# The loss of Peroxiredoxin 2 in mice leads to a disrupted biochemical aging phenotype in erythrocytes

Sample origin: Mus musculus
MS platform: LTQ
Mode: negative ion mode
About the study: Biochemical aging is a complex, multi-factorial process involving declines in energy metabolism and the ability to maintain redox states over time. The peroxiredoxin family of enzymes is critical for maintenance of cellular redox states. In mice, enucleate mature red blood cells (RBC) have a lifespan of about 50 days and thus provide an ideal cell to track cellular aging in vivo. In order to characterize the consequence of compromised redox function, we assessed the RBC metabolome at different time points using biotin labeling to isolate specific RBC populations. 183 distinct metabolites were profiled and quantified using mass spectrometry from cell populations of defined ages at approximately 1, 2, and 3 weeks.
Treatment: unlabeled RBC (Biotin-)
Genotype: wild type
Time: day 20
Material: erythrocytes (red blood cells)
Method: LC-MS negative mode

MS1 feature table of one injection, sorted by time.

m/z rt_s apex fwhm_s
877.0 44 1.1e4 4
762.0 44 1.1e4 2
526.7 44 9.1e3 2
386.9 44 8.5e3 5
322.8 44 8.0e3 3
279.1 44 7.2e3 3
523.2 44 1.2e4 1
588.3 44 1.2e4 3
423.7 44 9.0e3 2
511.7 45 1.2e4 2
281.2 45 1.0e4 3
227.0 45 6.6e3 1
557.5 45 6.5e3 2
241.1 45 6.0e3 2
429.1 45 1.0e4 2
341.0 45 7.1e3 3
412.8 45 4.6e3 2
426.0 45 4.5e3 2
249.1 45 9.0e3 3
417.9 45 3.7e3 2
325.6 45 2.9e3 3
402.1 45 2.7e3 3
380.2 45 2.0e3 2
220.1 46 8.1e3 3
377.1 46 5.4e3 3
467.9 46 5.0e3 3
479.9 46 4.4e3 2
662.0 46 3.9e3 2
304.2 46 3.7e3 2
336.1 46 1.6e3 2
214.1 46 6.6e3 2
368.1 46 5.7e3 3
303.4 46 3.7e3 2
378.2 46 2.6e3 2
541.7 46 2.4e3 2
497.2 46 1.9e3 2
326.2 46 1.7e3 2
239.1 46 1.6e3 6
348.2 47 5.8e3 3
400.2 47 3.4e3 2
118.2 47 3.0e3 6
195.1 47 2.8e3 3
236.1 47 2.6e3 3
204.1 47 2.2e3 3
367.1 47 1.7e3 3
206.0 47 1.4e3 3
114.2 47 1.3e4 3
134.4 47 8.7e3 6
401.0 47 6.6e3 3
191.1 47 3.7e3 2
140.1 47 3.3e3 10
120.3 47 3.3e3 14
448.9 47 2.9e3 2
399.3 47 1.5e3 1
237.1 47 1.3e3 2
207.2 48 8.6e3 3
192.0 48 3.3e3 4
363.6 48 2.4e3 3
253.2 48 8.4e3 4
206.8 48 5.9e3 3
285.4 48 1.9e3 2
196.1 48 3.3e3 4
502.4 48 1.7e3 3
329.0 49 3.6e3 4
264.0 49 2.8e3 3
414.1 49 1.3e3 3
276.0 49 5.9e3 3
244.1 49 5.8e3 3
243.1 49 3.9e3 4
260.0 49 3.6e3 4
494.8 49 3.1e3 2
414.9 49 2.8e3 2
685.9 49 2.2e3 2
392.4 49 2.0e3 3
479.0 49 1.7e3 2
175.1 50 8.5e3 3
311.3 50 3.1e3 5
350.0 50 1.4e3 6
351.1 50 1.6e3 5
242.4 51 2.0e3 6
524.1 52 1.5e3 4
251.1 52 1.6e3 2
322.1 52 1.4e3 5
643.2 53 2.3e3 5
267.1 53 2.2e3 20
288.1 53 5.3e3 2
643.1 53 2.6e3 3
280.5 54 1.4e3 6
543.8 56 2.4e3 5
342.1 56 1.3e3 2
196.1 57 3.8e3 4
202.1 57 3.4e3 3
261.2 57 2.0e3 3
347.9 57 1.9e3 3
804.1 57 1.7e3 3
466.7 57 1.6e3 2
247.9 57 7.4e3 2
263.2 57 5.2e3 4
224.1 57 3.7e3 2
363.5 57 2.0e3 4
142.2 57 1.9e3 13
252.7 58 1.9e3 3
296.1 58 1.8e3 7
235.0 58 1.7e3 3
150.3 58 1.3e4 11
327.0 58 1.7e3 12
300.9 59 2.1e3 15
338.5 59 1.8e3 5
127.1 60 1.4e4 3
344.6 61 1.6e3 3
144.3 62 3.5e3 15
244.2 62 2.8e3 5
285.3 62 1.3e3 18
200.1 63 3.9e3 3
300.4 63 1.7e3 2
224.1 63 3.7e3 2
434.1 63 2.0e3 5
265.1 64 1.3e3 7
311.2 64 1.4e3 10
120.4 65 3.9e3 4
247.0 66 2.7e3 5
216.2 66 1.7e3 13
662.9 66 1.6e3 2
302.3 66 5.7e3 3
212.4 66 5.2e3 5
239.1 66 2.0e3 15
338.1 67 4.9e3 4
325.2 67 4.3e3 4
196.3 67 4.2e3 3
215.1 67 2.5e3 5
251.0 67 2.3e3 4
341.2 67 2.2e3 4
631.2 67 1.7e3 2
514.9 67 1.5e3 2
167.1 67 8.5e3 3
235.0 67 4.2e3 3
423.0 67 3.0e3 2
338.8 67 2.8e3 4
148.2 68 8.5e3 3
337.5 68 1.8e3 3
205.1 68 1.9e3 11
320.6 68 1.3e3 6
280.3 68 1.3e3 3
911.1 71 1.8e3 2
538.7 71 1.4e3 2
364.2 72 3.3e3 2
120.3 72 2.7e3 5
493.0 72 1.5e3 2
590.7 72 1.4e3 2
293.1 73 2.4e3 2
235.1 74 2.0e3 3
244.9 75 2.6e3 5
969.4 75 1.5e3 3
363.4 75 1.4e3 6
326.1 76 3.6e3 3
236.1 76 3.5e3 2
355.1 76 2.1e3 3
242.2 76 1.7e3 3
229.9 77 1.1e4 3
181.1 77 6.0e3 2
268.1 77 1.7e3 2
375.0 77 1.3e3 2
229.1 77 6.3e3 4
214.1 77 4.4e3 5
458.6 77 1.6e3 4
252.0 77 1.5e3 3
264.1 77 1.3e3 3
397.1 78 2.6e3 4
396.6 78 3.1e3 3
160.3 79 1.9e3 11
683.5 79 2.5e3 2
221.2 79 1.3e3 5
274.2 80 1.2e4 1
350.2 80 1.4e3 2
224.2 80 4.3e3 2
120.3 80 3.7e3 20
360.0 80 1.8e3 2
316.4 81 1.9e3 4
243.1 82 9.1e3 2
144.3 82 4.2e3 10
466.0 82 2.3e3 1
309.2 82 2.1e3 2
278.0 82 5.5e3 2
407.0 82 2.7e3 2
250.4 82 1.5e3 2
223.0 83 3.7e3 5
328.7 83 1.5e3 5
437.0 84 3.9e3 1
670.1 84 3.1e3 2
217.1 85 3.8e3 4
402.3 85 3.6e3 2
289.2 85 2.9e3 2
222.2 85 2.7e3 4
305.3 85 2.3e3 2
233.1 85 2.2e3 4
376.1 85 1.7e3 3
459.2 85 1.5e3 3
130.2 85 9.7e3 2
194.1 85 5.0e3 3
559.5 85 2.0e3 4
